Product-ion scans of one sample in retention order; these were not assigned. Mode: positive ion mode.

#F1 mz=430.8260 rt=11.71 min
s (over 50%) at m/z 226.8834.
m (15 to 50%) at m/z 158.9152,429.1888.
w (up to 15%) at m/z 242.0499,345.0844,362.8176,160.9193,375.0946,159.9214,415.1255,368.1148,186.0867,311.1977,366.1125,227.8838,116.0207,294.8470,429.0504,379.1053,397.1197,429.1296,252.7980.

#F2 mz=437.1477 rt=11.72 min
s (over 50%) at m/z 434.1579,435.1586.
m (15 to 50%) at m/z 216.8566,435.0931,351.2884,137.0854,393.2119,435.0306,250.9779,252.8126,232.9034,232.8279,235.0403,243.8673,352.1989,375.1871,163.0999,300.8788,317.1292,320.7821,371.0460,301.8764.

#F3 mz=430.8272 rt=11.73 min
s (over 50%) at m/z 226.8148.
m (15 to 50%) at m/z 429.0551,158.8696.
w (up to 15%) at m/z 150.0422,311.0992,165.9819,428.9801,410.9809,172.0101,365.7912,275.0851,368.0090,428.0696,90.9240,161.9215,344.9420,372.0271,146.9898,265.7973,427.9788,294.7740,362.7016.

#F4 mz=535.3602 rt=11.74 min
s (over 50%) at m/z 533.0388,226.8136,532.2139.
m (15 to 50%) at m/z 254.1297,492.2449,533.1593,533.2312,209.0658,350.2831,532.0325,129.9063,532.1536,130.0754,242.1368,243.9760,265.8011,197.8468,277.0419,432.9582,206.9712,282.1465,208.0057.

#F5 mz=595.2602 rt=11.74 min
s (over 50%) at m/z 226.8154,158.8647,524.9667,570.0532,199.9830,592.8849,592.1346,592.6931,321.6895.
m (15 to 50%) at m/z 331.9789,549.1541,285.8426,458.8700,394.1731,510.9523,471.8517,524.0265,526.9680,527.1004,511.3571,538.2597,130.0732.

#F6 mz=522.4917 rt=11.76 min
s (over 50%) at m/z 520.2626.
m (15 to 50%) at m/z 455.0339,480.2262,481.2328,519.2553,519.1168,268.1320,270.1533,522.4978,505.8167,519.0157,385.6842,226.1215,491.0094,231.0542,280.0303,282.1515,510.9302,184.7767,256.9403,439.7350,464.2641.

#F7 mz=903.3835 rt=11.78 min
s (over 50%) at m/z 901.0364.
m (15 to 50%) at m/z 574.9167,660.9028,546.9391,575.9192.
w (up to 15%) at m/z 885.0137,661.9023,887.0192,825.0360,828.0481,886.0165,827.0439,226.8141,826.0364,514.9288,547.9434,588.9308,853.0099,662.9056,486.9560,519.9274,590.9027.

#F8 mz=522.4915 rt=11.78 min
s (over 50%) at m/z 270.1537,520.2673,518.5160,519.2497,520.9376,184.7760,471.1487.
m (15 to 50%) at m/z 320.6758,201.9510,267.9722,200.0781,463.2336,519.7556,455.0573,226.8134,185.7806,254.1263,457.2063,520.8773,216.7907,416.1401,356.0338.

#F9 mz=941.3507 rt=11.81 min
s (over 50%) at m/z 226.8143,698.8591,535.1443,696.8757,938.9871,699.8578.
m (15 to 50%) at m/z 430.6577,525.9115,538.9182,697.8789,612.8712,265.8050,921.9870,536.9026,638.8715,921.0037,434.0259,362.7085,695.8569,158.8652,613.8845,610.9027.

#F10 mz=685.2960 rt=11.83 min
s (over 50%) at m/z 683.0209.
m (15 to 50%) at m/z 683.1629,226.8128.
w (up to 15%) at m/z 664.0569,615.5247,661.4534,242.0078,401.7270,641.0727,130.0601,392.7029,613.9956,681.9479,122.0228,125.0565,476.9365,216.7942,175.8545,569.1203,250.9999,616.0826,681.1792.

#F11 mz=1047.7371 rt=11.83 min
s (over 50%) at m/z 535.1467.
m (15 to 50%) at m/z 536.1507,226.8139.
w (up to 15%) at m/z 537.1549,362.7213,378.9987,199.0303,571.0441,880.3278,363.7107,534.5969,243.7992,200.8306,262.9649,566.5387,845.2930,535.2255,618.8608,390.0314,430.6663,668.0444,240.2069.

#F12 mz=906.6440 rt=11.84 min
s (over 50%) at m/z 903.0266,904.0234,574.9172.
m (15 to 50%) at m/z 902.0416,905.0252,605.9166,575.9189,661.9032,226.8157,491.9558.
w (up to 15%) at m/z 660.9022,885.0183,518.9341,520.9374,886.0200,592.9171,702.4410,606.9170,519.9335,546.9444,547.9426,515.9459.

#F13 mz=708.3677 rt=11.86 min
s (over 50%) at m/z 494.9697,550.9957,663.0538.
m (15 to 50%) at m/z 495.9720,664.0561,438.9391,551.9989,607.0283.
w (up to 15%) at m/z 608.0248,382.9117,439.9398,665.0617,552.9979,226.8193,609.0345,592.0182,706.0803,706.7007,492.2467,386.0181,664.9611,675.0150.

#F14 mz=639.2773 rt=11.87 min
s (over 50%) at m/z 226.8156,637.0270,232.9360,158.8654,311.1060,362.7091,283.0879,637.1331,469.0580,402.9284,570.9019,149.0455,147.9013.
m (15 to 50%) at m/z 633.6973,635.0652,197.9597,568.9689,470.8262,139.0591,170.9585,637.1910,437.8200.

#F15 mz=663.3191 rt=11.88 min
s (over 50%) at m/z 494.9686.
m (15 to 50%) at m/z 495.9724,438.9377,607.0208,439.9390,303.0841.
w (up to 15%) at m/z 440.9428,608.0245,550.9913,382.9145,304.0865,305.0947,619.0953,496.9732,383.9102,591.1451,592.1442,326.8780,158.8703,661.0864,226.8130,552.0046.

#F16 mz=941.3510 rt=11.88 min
s (over 50%) at m/z 698.8599.
m (15 to 50%) at m/z 226.8125,536.9004,498.8981,699.8609,638.8653,513.9191,557.8807,612.8757,938.9968,158.8653,696.8784,672.8503,277.0090,526.9127,685.0374.
w (up to 15%) at m/z 922.9648,606.0453,332.1035,630.8580,283.0120,553.9008.

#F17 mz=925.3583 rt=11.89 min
s (over 50%) at m/z 260.9737,921.0131,592.9100,591.9060.
m (15 to 50%) at m/z 922.0187,226.8154,908.0229,920.0164,909.0234,541.9086,364.0992,256.9442,593.8999,258.9239,362.7119,540.8880,262.9695,365.1006,464.1006,686.0292,659.8923,531.9277.

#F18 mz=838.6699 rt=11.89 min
s (over 50%) at m/z 172.9736.
m (15 to 50%) at m/z 226.8164,175.0181,634.4948.
w (up to 15%) at m/z 176.0266,430.6515,566.5449,685.0203,702.4391,173.9812,686.0246,178.0496,268.9637,837.0761,177.0328,770.3895,712.9545,174.0213,276.1100,447.6776,496.5547,174.9771.

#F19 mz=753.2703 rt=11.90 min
s (over 50%) at m/z 685.0250.
m (15 to 50%) at m/z 686.0276,687.0228,419.4962.
w (up to 15%) at m/z 94.0103,709.9482,663.0681,716.0555,751.0383,370.9312,688.0288,726.0344,297.8134,685.3400,751.1160,452.7351,684.1323,719.5681,535.1542,616.1572,683.0492,686.1599.

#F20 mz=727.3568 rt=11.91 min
s (over 50%) at m/z 685.0245.
m (15 to 50%) at m/z 686.0265.
w (up to 15%) at m/z 687.0278.

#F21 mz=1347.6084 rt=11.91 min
s (over 50%) at m/z 685.0231,686.0269.
m (15 to 50%) at m/z 687.0290.
w (up to 15%) at m/z 688.0283,281.7687,362.7108,430.6731,683.6693,721.8379,689.0167,226.8156,366.9431,1147.7434,324.8747,1343.9393,379.6849,566.5619,683.8201,700.8269,1079.1178,270.8040,580.4581.

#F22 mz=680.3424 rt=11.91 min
s (over 50%) at m/z 663.0544,494.9669.
m (15 to 50%) at m/z 664.0583,550.9976,495.9697,607.0240,438.9389.
w (up to 15%) at m/z 439.9428,608.0278,665.0601,552.0009,382.9084,677.0479,306.9199,440.9435,678.0816,133.0035,370.9286,609.0222,646.9826,226.8133,384.9216.

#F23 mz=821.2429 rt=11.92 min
s (over 50%) at m/z 685.0220,686.0222.
m (15 to 50%) at m/z 687.0242,226.8160.
w (up to 15%) at m/z 817.0273,703.0248,162.0295,153.9550,752.9893,158.0587,485.0041,462.5618,785.5725,140.0532,161.0087,164.0078,485.9860,158.8712,286.9821,358.8030,157.0385,488.5493.

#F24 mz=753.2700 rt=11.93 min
s (over 50%) at m/z 685.0223.
m (15 to 50%) at m/z 686.0233,94.0099.
w (up to 15%) at m/z 687.0314,750.0496,751.0491,688.0258,683.0156,684.6685,417.5102,684.1636,465.0211,492.9313,533.0072,243.7893,343.9359,619.1662,222.8824,315.0039,727.0534,472.6542,635.5018.

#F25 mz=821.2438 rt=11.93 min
s (over 50%) at m/z 685.0200,686.0251.
m (15 to 50%) at m/z 687.0319.
w (up to 15%) at m/z 160.0128,164.0456,663.0431,226.8152,819.0049,158.0080,259.7362,160.0369,688.0305,156.0454,544.0409,151.0364,146.0154,151.8811,356.9890,401.7435,818.3940,158.0605,162.0306.

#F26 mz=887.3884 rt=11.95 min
s (over 50%) at m/z 226.8150,885.0126.
m (15 to 50%) at m/z 229.0025,158.8701,827.0427,574.9120,884.0684,226.9480,828.0330,362.7041,607.8895,530.9164,294.7609,503.9398,590.9001.
w (up to 15%) at m/z 685.0189,591.8957,885.1816,859.0469,373.0185,719.4241,829.0597.

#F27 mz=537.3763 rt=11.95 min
s (over 50%) at m/z 535.1474.
m (15 to 50%) at m/z 494.2310,534.9886,495.2356,196.8634,336.7267.
w (up to 15%) at m/z 144.1793,332.9662,496.5270,156.8884,234.9231,138.9930,174.9398,177.0115,158.8665,282.1090,270.1552,534.4807,535.2604,240.1275,466.9648,129.9101.

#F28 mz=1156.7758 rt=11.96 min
s (over 50%) at m/z 494.2661,495.2701.
w (up to 15%) at m/z 496.2706,498.6036,226.8103,685.0264,494.4545,686.0182,553.0034,494.6713,450.9785,518.9393,925.9935,159.8753,270.8107,491.2299,494.7863,499.0703,663.0541,1155.0876,197.8500,929.1805.

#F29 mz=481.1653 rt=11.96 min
s (over 50%) at m/z 441.0299.
m (15 to 50%) at m/z 254.1304,132.9227,107.9040,478.9673,199.0410,148.9333,408.0910,253.0459,473.2625,226.8133,343.9420,175.8409,394.8970,415.0652,417.0089,441.1092,188.9639,283.1553,396.9316,411.9704,442.0623.

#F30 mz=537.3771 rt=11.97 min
s (over 50%) at m/z 535.3074.
m (15 to 50%) at m/z 265.8815.
w (up to 15%) at m/z 492.4030,494.3835,282.2141,122.0583,282.2365,535.4127,226.8837,535.1642,240.1961,469.7855,534.2075,478.3937,470.0101,534.3359,495.3820,265.9116,200.8922,412.1522,498.2845,254.1780.

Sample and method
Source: Cyanobacteria
Acquired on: maXis
Study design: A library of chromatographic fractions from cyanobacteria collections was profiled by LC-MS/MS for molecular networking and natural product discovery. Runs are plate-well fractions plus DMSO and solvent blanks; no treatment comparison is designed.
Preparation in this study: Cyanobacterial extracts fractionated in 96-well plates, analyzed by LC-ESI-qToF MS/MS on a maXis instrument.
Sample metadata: method: LC-ESI-qToF MS/MS, maXis
Title: Cyanobacteria
Accession: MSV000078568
